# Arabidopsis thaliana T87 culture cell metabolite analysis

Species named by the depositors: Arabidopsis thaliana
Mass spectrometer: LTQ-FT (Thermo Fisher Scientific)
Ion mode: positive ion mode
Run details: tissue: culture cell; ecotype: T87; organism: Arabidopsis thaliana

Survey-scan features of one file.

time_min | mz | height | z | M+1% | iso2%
28.94 | 271.188 | 3.4e4 | - | - | -
28.95 | 1201.435 | 4.3e4 | - | - | -
28.95 | 1292.697 | 4.2e4 | - | - | -
28.95 | 1402.513 | 3.0e4 | - | - | -
28.97 | 1054.696 | 3.8e4 | - | - | -
28.98 | 1398.421 | 2.7e4 | - | - | -
29.00 | 266.232 | 3.5e4 | - | - | -
29.03 | 1402.010 | 4.5e4 | - | - | -
29.03 | 1052.695 | 4.5e4 | - | - | -
29.03 | 1294.856 | 4.3e4 | - | - | -
29.03 | 991.656 | 2.7e4 | - | - | -
29.04 | 989.065 | 2.5e4 | - | - | -
29.06 | 1119.936 | 4.2e4 | - | - | -
29.06 | 1199.718 | 3.9e4 | - | - | -
29.06 | 989.594 | 3.7e4 | - | - | -
29.06 | 1203.293 | 3.5e4 | - | - | -
29.06 | 252.217 | 3.2e4 | - | - | -
29.07 | 1053.757 | 3.9e4 | - | - | -
29.07 | 1054.506 | 3.7e4 | - | - | -
29.07 | 1122.611 | 2.9e4 | - | - | -
29.07 | 1202.577 | 2.3e4 | - | - | -
29.09 | 1123.274 | 4.0e4 | - | - | -
29.09 | 989.474 | 3.0e4 | - | - | -
29.09 | 1053.946 | 2.8e4 | - | - | -
29.10 | 1051.190 | 4.3e4 | - | - | -
29.10 | 935.949 | 2.7e4 | - | - | -
29.10 | 934.504 | 2.7e4 | - | - | -
29.10 | 988.942 | 2.5e4 | - | - | -
29.12 | 1050.881 | 3.5e4 | - | - | -
29.13 | 1121.338 | 4.6e4 | - | - | -
29.13 | 1050.567 | 3.0e4 | - | - | -
29.13 | 1295.854 | 2.9e4 | - | - | -
29.13 | 1294.779 | 2.7e4 | - | - | -
29.13 | 1123.072 | 2.7e4 | - | - | -
29.13 | 883.529 | 2.4e4 | - | - | -
29.15 | 1051.256 | 3.0e4 | - | - | -
29.15 | 990.713 | 2.8e4 | - | - | -
29.15 | 988.593 | 2.7e4 | - | - | -
29.16 | 249.206 | 4.0e4 | - | - | -
29.16 | 1200.502 | 3.3e4 | - | - | -
29.16 | 1294.703 | 3.0e4 | - | - | -
29.16 | 1200.865 | 2.9e4 | - | - | -
29.18 | 990.474 | 4.6e4 | - | - | -
29.18 | 992.593 | 3.3e4 | - | - | -
29.18 | 1053.003 | 2.7e4 | - | - | -
29.18 | 1049.632 | 1.7e4 | - | - | -
29.19 | 934.560 | 3.4e4 | 3 | 153 | -
29.19 | 1398.756 | 2.5e4 | - | - | -
29.21 | 1052.879 | 4.0e4 | - | - | -
29.21 | 1398.672 | 3.8e4 | - | - | -
29.21 | 1199.433 | 2.6e4 | - | - | -
29.21 | 988.475 | 1.7e4 | - | - | -
29.22 | 988.531 | 4.0e4 | - | - | -
29.22 | 294.264 | 3.9e4 | - | - | -
29.22 | 1120.336 | 3.8e4 | - | - | -
29.22 | 1291.233 | 1.9e4 | - | - | -
29.25 | 1122.938 | 2.9e4 | - | - | -
29.25 | 1201.578 | 2.7e4 | - | - | -
29.27 | 989.708 | 4.3e4 | - | - | -
29.27 | 934.393 | 3.4e4 | - | - | -
29.27 | 1122.338 | 2.7e4 | - | - | -
29.27 | 1121.407 | 2.2e4 | - | - | -
29.27 | 1125.272 | 1.7e4 | - | - | -
29.29 | 1121.276 | 4.5e4 | - | - | -
29.29 | 1119.403 | 3.1e4 | - | - | -
29.29 | 266.232 | 3.0e4 | - | - | -
29.29 | 1049.691 | 2.9e4 | - | - | -
29.29 | 1199.291 | 2.7e4 | - | - | -
29.29 | 1053.005 | 2.1e4 | - | - | -
29.30 | 782.303 | 3.6e4 | - | - | -
29.30 | 1122.205 | 3.5e4 | - | - | -
29.30 | 1120.471 | 2.7e4 | - | - | -
29.30 | 988.416 | 1.7e4 | - | - | -
29.32 | 1119.001 | 4.2e4 | - | - | -
29.32 | 1051.632 | 3.1e4 | - | - | -
29.32 | 1050.880 | 2.4e4 | - | - | -
29.33 | 1122.139 | 3.3e4 | - | - | -
29.33 | 1199.363 | 2.5e4 | - | - | -
29.33 | 1118.805 | 2.4e4 | - | - | -
29.33 | 787.259 | 1.4e4 | - | - | -
29.35 | 1121.003 | 4.5e4 | - | - | -
29.35 | 1203.222 | 3.9e4 | - | - | -
29.35 | 1294.473 | 3.6e4 | - | - | -
29.35 | 1051.256 | 2.7e4 | - | - | -
29.35 | 1119.736 | 2.0e4 | - | - | -
29.35 | 1053.321 | 1.8e4 | - | - | -
29.36 | 1048.941 | 4.0e4 | - | - | -
29.36 | 1054.198 | 3.5e4 | - | - | -
29.36 | 783.306 | 1.4e4 | - | - | -
29.39 | 1202.148 | 4.1e4 | - | - | -
29.39 | 1254.347 | 3.5e4 | - | - | -
29.39 | 1120.206 | 3.3e4 | 3 | 125 | -
29.39 | 1052.380 | 3.2e4 | - | - | -
29.39 | 1121.603 | 2.9e4 | - | - | -
29.39 | 1050.379 | 2.8e4 | 1 | 97 | -
29.39 | 1120.136 | 2.1e4 | - | - | -
29.39 | 932.505 | 1.6e4 | - | - | -
29.41 | 294.264 | 4.2e4 | - | - | -
29.42 | 990.242 | 3.2e4 | - | - | -
29.42 | 271.188 | 3.2e4 | - | - | -
29.42 | 1050.067 | 1.7e4 | 2 | 145 | -
29.45 | 1053.948 | 3.2e4 | - | - | -
29.45 | 1122.405 | 2.0e4 | - | - | -
29.47 | 249.206 | 4.0e4 | - | - | -
29.47 | 1204.931 | 2.7e4 | - | - | -
29.47 | 935.114 | 2.1e4 | - | - | -
29.48 | 988.475 | 2.9e4 | - | - | -
29.48 | 1202.368 | 1.5e4 | - | - | -
29.50 | 266.232 | 3.2e4 | - | - | -
29.50 | 624.209 | 2.6e4 | - | - | -
29.50 | 933.730 | 2.0e4 | - | - | -
29.50 | 989.947 | 1.3e4 | - | - | -
29.51 | 1122.274 | 4.5e4 | - | - | -
29.51 | 1051.693 | 4.1e4 | - | - | -
29.51 | 990.360 | 3.8e4 | - | - | -
29.53 | 1049.127 | 3.3e4 | - | - | -
29.53 | 1051.065 | 1.8e4 | - | - | -
29.53 | 1198.573 | 1.8e4 | - | - | -
29.55 | 1119.070 | 4.3e4 | - | - | -
29.55 | 953.437 | 2.7e4 | - | - | -
29.55 | 1202.221 | 2.4e4 | - | - | -
29.55 | 1122.806 | 1.7e4 | - | - | -
29.56 | 846.286 | 3.1e4 | - | - | -
29.56 | 1201.932 | 2.8e4 | - | - | -
29.56 | 1119.006 | 2.2e4 | - | - | -
29.58 | 551.192 | 2.8e4 | - | - | -
29.58 | 295.267 | 1.2e4 | - | - | -
29.59 | 249.206 | 3.6e4 | - | - | -
29.59 | 271.188 | 3.5e4 | - | - | -
29.59 | 1054.068 | 1.5e4 | - | - | -
29.62 | 1199.219 | 3.1e4 | - | - | -
29.62 | 1199.005 | 2.9e4 | 2 | 78 | -
29.62 | 991.709 | 1.8e4 | - | - | -
29.64 | 1051.754 | 2.7e4 | 2 | 107 | -
29.64 | 1122.138 | 2.6e4 | - | - | -
29.64 | 932.671 | 1.6e4 | - | - | -
29.65 | 1291.237 | 2.5e4 | - | - | -
29.65 | 1294.541 | 2.2e4 | - | - | -
29.67 | 1052.132 | 4.5e4 | - | - | -
29.67 | 1049.066 | 3.5e4 | 2 | 84 | -
29.67 | 1120.473 | 2.0e4 | - | - | -
29.67 | 1121.669 | 1.8e4 | - | - | -
29.67 | 1121.604 | 1.5e4 | - | - | -
29.68 | 266.232 | 2.7e4 | - | - | -
29.68 | 1052.809 | 2.5e4 | - | - | -
29.68 | 990.416 | 1.9e4 | - | - | -
29.70 | 987.769 | 3.6e4 | - | - | -
29.70 | 1049.005 | 3.4e4 | - | - | -
29.72 | 1049.316 | 3.9e4 | - | - | -
29.72 | 990.125 | 3.2e4 | - | - | -
29.72 | 935.282 | 3.1e4 | - | - | -
29.72 | 1119.338 | 1.7e4 | - | - | -
29.72 | 990.005 | 1.5e4 | - | - | -
29.72 | 1203.509 | 1.4e4 | - | - | -
29.73 | 1123.132 | 3.3e4 | - | - | -
29.73 | 1198.793 | 3.2e4 | - | - | -
29.73 | 989.829 | 2.7e4 | - | - | -
29.73 | 1123.207 | 2.4e4 | - | - | -
29.74 | 1202.005 | 2.7e4 | - | - | -
29.74 | 933.664 | 2.3e4 | - | - | -
29.74 | 1294.622 | 1.9e4 | - | - | -
29.76 | 1120.269 | 3.0e4 | - | - | -
29.76 | 1121.741 | 2.4e4 | - | - | -
29.76 | 1402.426 | 1.4e4 | - | - | -
29.78 | 249.206 | 3.6e4 | - | - | -
29.78 | 1118.937 | 3.2e4 | - | - | -
29.78 | 1201.937 | 1.5e4 | - | - | -
29.79 | 295.267 | 8.9e3 | - | - | -
29.81 | 820.702 | 2.4e4 | - | - | -
29.81 | 1118.867 | 2.3e4 | - | - | -
29.81 | 1050.572 | 2.1e4 | - | - | -
29.81 | 1050.378 | 1.5e4 | - | - | -
29.82 | 266.232 | 3.1e4 | - | - | -
29.87 | 1202.078 | 2.1e4 | - | - | -
29.87 | 1199.004 | 1.9e4 | - | - | -
29.88 | 1121.337 | 2.1e4 | - | - | -
29.88 | 591.184 | 2.0e4 | - | - | -
29.88 | 1051.877 | 1.8e4 | - | - | -
29.90 | 586.229 | 4.3e4 | - | - | -
29.90 | 1122.207 | 1.8e4 | - | - | -
29.90 | 1290.999 | 1.7e4 | - | - | -
29.90 | 1202.153 | 1.6e4 | - | - | -
29.90 | 521.182 | 1.0e4 | - | - | -
29.91 | 551.192 | 4.2e4 | - | - | -
29.91 | 989.946 | 2.6e4 | - | - | -
29.93 | 1121.807 | 2.7e4 | - | - | -
29.93 | 987.415 | 1.4e4 | - | - | -
29.94 | 1291.390 | 1.2e4 | - | - | -
29.96 | 552.195 | 1.7e4 | - | - | -
29.96 | 1200.358 | 1.6e4 | - | - | -
29.96 | 990.767 | 1.6e4 | - | - | -
29.96 | 1050.441 | 1.5e4 | - | - | -
29.97 | 990.068 | 2.0e4 | - | - | -
29.97 | 1121.875 | 1.8e4 | - | - | -
29.99 | 223.487 | 1.0e4 | - | - | -
30.01 | 1051.945 | 3.4e4 | - | - | -
30.01 | 1119.400 | 1.5e4 | - | - | -
30.02 | 1049.067 | 4.0e4 | - | - | -
30.02 | 1049.254 | 3.5e4 | - | - | -
30.02 | 1294.619 | 2.7e4 | - | - | -
30.04 | 989.828 | 1.8e4 | - | - | -
30.04 | 1199.363 | 1.4e4 | - | - | -
30.04 | 680.235 | 1.2e4 | - | - | -
30.05 | 1199.076 | 2.4e4 | - | - | -
30.05 | 989.414 | 1.5e4 | - | - | -
30.07 | 987.534 | 3.5e4 | - | - | -
30.08 | 1049.443 | 4.0e4 | - | - | -
30.08 | 302.103 | 3.8e4 | - | - | -
30.08 | 990.252 | 3.4e4 | - | - | -
30.10 | 1119.336 | 1.1e4 | - | - | -
30.11 | 249.206 | 3.6e4 | - | - | -
30.11 | 1198.860 | 1.9e4 | - | - | -
30.11 | 989.943 | 1.6e4 | - | - | -
30.13 | 271.188 | 2.9e4 | - | - | -
30.13 | 987.415 | 2.6e4 | - | - | -
30.13 | 252.217 | 1.8e4 | - | - | -
30.14 | 1049.317 | 2.4e4 | - | - | -
30.14 | 1121.810 | 2.2e4 | - | - | -
30.17 | 1119.002 | 2.9e4 | - | - | -
30.17 | 1122.069 | 2.2e4 | - | - | -
30.19 | 1119.071 | 1.7e4 | - | - | -
30.20 | 1051.756 | 2.1e4 | - | - | -
30.20 | 1199.147 | 1.7e4 | - | - | -
30.24 | 987.712 | 3.2e4 | - | - | -
30.24 | 987.594 | 2.9e4 | - | - | -
30.24 | 586.230 | 2.0e4 | - | - | -
30.24 | 551.192 | 1.7e4 | - | - | -
30.25 | 990.005 | 2.0e4 | - | - | -
30.27 | 934.563 | 3.7e4 | - | - | -
30.27 | 266.232 | 2.6e4 | - | - | -
30.28 | 266.232 | 3.2e4 | - | - | -
30.30 | 294.264 | 4.1e4 | - | - | -
30.30 | 1049.253 | 1.8e4 | - | - | -
30.31 | 987.770 | 3.5e4 | - | - | -
30.31 | 271.188 | 3.0e4 | - | - | -
30.31 | 1051.069 | 1.8e4 | - | - | -
30.33 | 1121.939 | 2.2e4 | - | - | -
30.33 | 1083.010 | 2.0e4 | - | - | -
30.34 | 990.302 | 1.2e4 | - | - | -
30.37 | 1049.315 | 3.4e4 | - | - | -
30.39 | 271.188 | 3.1e4 | - | - | -
30.39 | 988.590 | 2.7e4 | - | - | -
30.39 | 987.652 | 1.7e4 | - | - | -
30.40 | 1202.080 | 1.6e4 | - | - | -
30.40 | 619.278 | 1.1e4 | - | - | -
30.42 | 990.065 | 1.7e4 | - | - | -
30.43 | 1051.883 | 3.1e4 | - | - | -
30.45 | 1119.136 | 4.0e4 | - | - | -
30.45 | 1198.861 | 1.8e4 | - | - | -
30.47 | 266.232 | 3.2e4 | - | - | -
30.48 | 987.594 | 2.3e4 | - | - | -
30.48 | 223.485 | 1.0e4 | - | - | -
30.50 | 1198.935 | 2.3e4 | - | - | -
30.51 | 933.728 | 2.4e4 | - | - | -
30.51 | 1049.383 | 2.3e4 | - | - | -
30.53 | 1121.740 | 2.4e4 | - | - | -
30.53 | 1049.065 | 1.7e4 | - | - | -
30.54 | 932.827 | 4.3e4 | - | - | -
30.54 | 1199.219 | 2.4e4 | - | - | -
30.54 | 987.531 | 1.9e4 | - | - | -
30.54 | 543.208 | 1.5e4 | - | - | -
30.54 | 619.277 | 1.3e4 | - | - | -
30.56 | 1051.754 | 3.5e4 | - | - | -
30.59 | 249.206 | 4.2e4 | - | - | -
30.60 | 1201.715 | 2.2e4 | - | - | -
30.62 | 223.484 | 1.3e4 | - | - | -
30.63 | 1049.442 | 2.5e4 | - | - | -
30.65 | 1049.254 | 2.4e4 | - | - | -
30.67 | 987.709 | 2.4e4 | - | - | -
30.67 | 1199.004 | 1.5e4 | - | - | -
30.70 | 1052.066 | 2.5e4 | - | - | -
30.70 | 1118.731 | 2.3e4 | - | - | -
30.70 | 988.357 | 1.7e4 | - | - | -
30.70 | 1050.314 | 1.3e4 | - | - | -
30.70 | 224.185 | 1.0e4 | - | - | -
30.71 | 266.232 | 4.1e4 | - | - | -
30.73 | 1121.940 | 1.8e4 | - | - | -
30.73 | 1201.507 | 9.8e3 | - | - | -
30.74 | 990.302 | 1.9e4 | - | - | -
30.80 | 1119.271 | 1.6e4 | - | - | -
30.82 | 452.156 | 2.0e4 | - | - | -
30.82 | 1051.877 | 1.6e4 | - | - | -
30.82 | 987.886 | 1.2e4 | - | - | -
30.83 | 1049.067 | 3.1e4 | - | - | -
30.83 | 1119.338 | 1.9e4 | - | - | -
30.85 | 224.185 | 9.5e3 | - | - | -
30.87 | 1052.129 | 2.7e4 | - | - | -
30.93 | 987.649 | 2.0e4 | - | - | -
30.93 | 990.122 | 1.1e4 | - | - | -
30.94 | 1119.138 | 2.3e4 | - | - | -
30.97 | 1119.205 | 1.9e4 | - | - | -
30.99 | 987.774 | 1.4e4 | - | - | -
31.00 | 932.724 | 2.2e4 | - | - | -
31.00 | 391.285 | 9.6e3 | - | - | -
31.00 | 252.218 | 7.3e3 | - | - | -
31.02 | 1119.269 | 2.0e4 | 1 | 65 | -
31.04 | 294.264 | 4.5e4 | - | - | -
31.05 | 987.711 | 3.0e4 | - | - | -
31.07 | 1049.314 | 1.5e4 | - | - | -
31.08 | 1049.255 | 2.7e4 | - | - | -
31.08 | 1049.193 | 2.1e4 | - | - | -
31.08 | 1052.193 | 1.6e4 | - | - | -
31.08 | 973.699 | 1.3e4 | - | - | -
31.10 | 988.541 | 1.8e4 | - | - | -
31.11 | 1050.947 | 2.6e4 | - | - | -
31.14 | 1049.127 | 2.5e4 | - | - | -
31.16 | 953.436 | 1.4e4 | - | - | -
31.17 | 1049.502 | 3.8e4 | - | - | -
31.19 | 990.127 | 1.9e4 | - | - | -
31.19 | 1049.320 | 1.8e4 | - | - | -
31.20 | 1198.860 | 4.1e4 | - | - | -
31.22 | 224.185 | 1.0e4 | - | - | -
31.30 | 1119.007 | 2.7e4 | - | - | -
31.30 | 1199.289 | 1.9e4 | - | - | -
31.30 | 1200.504 | 1.9e4 | - | - | -
31.31 | 987.473 | 3.2e4 | - | - | -
31.31 | 1202.002 | 1.3e4 | - | - | -
31.34 | 992.008 | 1.3e4 | - | - | -
31.36 | 1120.335 | 9.4e3 | - | - | -
31.37 | 1201.935 | 1.8e4 | - | - | -
31.37 | 988.650 | 1.1e4 | - | - | -
31.39 | 1198.790 | 2.0e4 | - | - | -
31.41 | 1049.318 | 2.1e4 | - | - | -
31.41 | 1199.149 | 1.7e4 | - | - | -
31.42 | 1052.067 | 2.0e4 | - | - | -
31.44 | 990.302 | 1.8e4 | - | - | -
31.45 | 1049.378 | 2.3e4 | - | - | -
31.47 | 1121.268 | 1.4e4 | - | - | -
31.47 | 1119.336 | 1.1e4 | - | - | -
31.48 | 1049.003 | 1.5e4 | - | - | -
31.48 | 1121.741 | 1.1e4 | - | - | -
31.50 | 1119.135 | 1.5e4 | - | - | -
31.51 | 987.731 | 1.5e4 | - | - | -
31.53 | 1119.071 | 3.2e4 | - | - | -
31.58 | 1051.814 | 1.2e4 | - | - | -
31.61 | 1121.804 | 2.5e4 | - | - | -
31.61 | 987.414 | 1.9e4 | - | - | -
31.64 | 1198.931 | 1.5e4 | - | - | -
31.67 | 1199.291 | 1.4e4 | - | - | -
31.68 | 1049.697 | 3.0e4 | - | - | -
31.68 | 391.285 | 9.4e3 | - | - | -
31.70 | 982.680 | 2.3e4 | - | - | -
31.70 | 1052.192 | 1.7e4 | - | - | -
31.70 | 1199.080 | 1.3e4 | - | - | -
31.71 | 1118.869 | 2.9e4 | - | - | -
31.71 | 631.277 | 1.5e4 | - | - | -
31.71 | 535.197 | 1.2e4 | - | - | -
31.73 | 987.593 | 1.9e4 | - | - | -
31.73 | 647.272 | 1.3e4 | - | - | -
31.76 | 987.650 | 1.2e4 | - | - | -
31.78 | 207.159 | 6.9e3 | - | - | -
31.79 | 1174.806 | 2.9e4 | - | - | -
31.79 | 1049.191 | 2.7e4 | - | - | -
31.81 | 1342.918 | 9.7e3 | - | - | -
31.82 | 252.216 | 1.5e4 | - | - | -
31.82 | 987.771 | 1.3e4 | - | - | -
31.82 | 224.185 | 7.5e3 | - | - | -
31.84 | 933.730 | 1.6e4 | - | - | -
31.84 | 1051.818 | 9.8e3 | - | - | -
31.85 | 249.206 | 3.6e4 | - | - | -
31.85 | 1119.205 | 1.6e4 | - | - | -
31.85 | 1198.865 | 1.3e4 | - | - | -
31.85 | 1050.382 | 1.3e4 | - | - | -
31.90 | 1121.209 | 1.3e4 | - | - | -
31.93 | 294.264 | 4.4e4 | 1 | 18 | -
31.93 | 1052.005 | 1.4e4 | - | - | -
31.95 | 1175.058 | 1.9e4 | - | - | -
31.96 | 1174.682 | 3.0e4 | - | - | -
31.96 | 1174.305 | 2.2e4 | - | - | -
31.96 | 1341.779 | 1.5e4 | - | - | -
31.96 | 953.433 | 1.1e4 | - | - | -
31.98 | 1342.491 | 3.1e4 | - | - | -
31.98 | 1342.924 | 1.6e4 | - | - | -
31.98 | 535.197 | 1.2e4 | - | - | -
31.99 | 937.897 | 1.7e4 | - | - | -
32.01 | 987.417 | 1.6e4 | - | - | -
32.02 | 249.206 | 3.6e4 | - | - | -
32.02 | 1342.636 | 3.3e4 | - | - | -
32.02 | 1199.222 | 2.5e4 | - | - | -
32.04 | 1174.432 | 3.4e4 | - | - | -
32.05 | 1342.064 | 3.5e4 | 1 | 27 | -
32.05 | 932.298 | 2.5e4 | - | - | -
32.05 | 987.650 | 2.5e4 | - | - | -
32.05 | 987.475 | 1.4e4 | - | - | -
32.05 | 1049.377 | 1.2e4 | - | - | -
32.10 | 1342.350 | 3.6e4 | - | - | -
32.12 | 295.267 | 1.1e4 | - | - | -
32.15 | 1174.558 | 3.1e4 | - | - | -
32.16 | 1120.405 | 1.2e4 | - | - | -
32.18 | 1121.267 | 1.6e4 | - | - | -
32.18 | 1175.056 | 1.1e4 | - | - | -
32.19 | 989.460 | 1.0e4 | - | - | -
32.24 | 1342.209 | 2.9e4 | - | - | -
32.27 | 1342.779 | 1.9e4 | - | - | -
32.27 | 1344.348 | 1.3e4 | - | - | -
32.27 | 223.482 | 9.0e3 | - | - | -
32.29 | 1049.254 | 1.6e4 | - | - | -
32.30 | 1174.429 | 4.0e4 | - | - | -
32.30 | 1341.922 | 2.4e4 | - | - | -
32.30 | 1174.933 | 2.3e4 | - | - | -
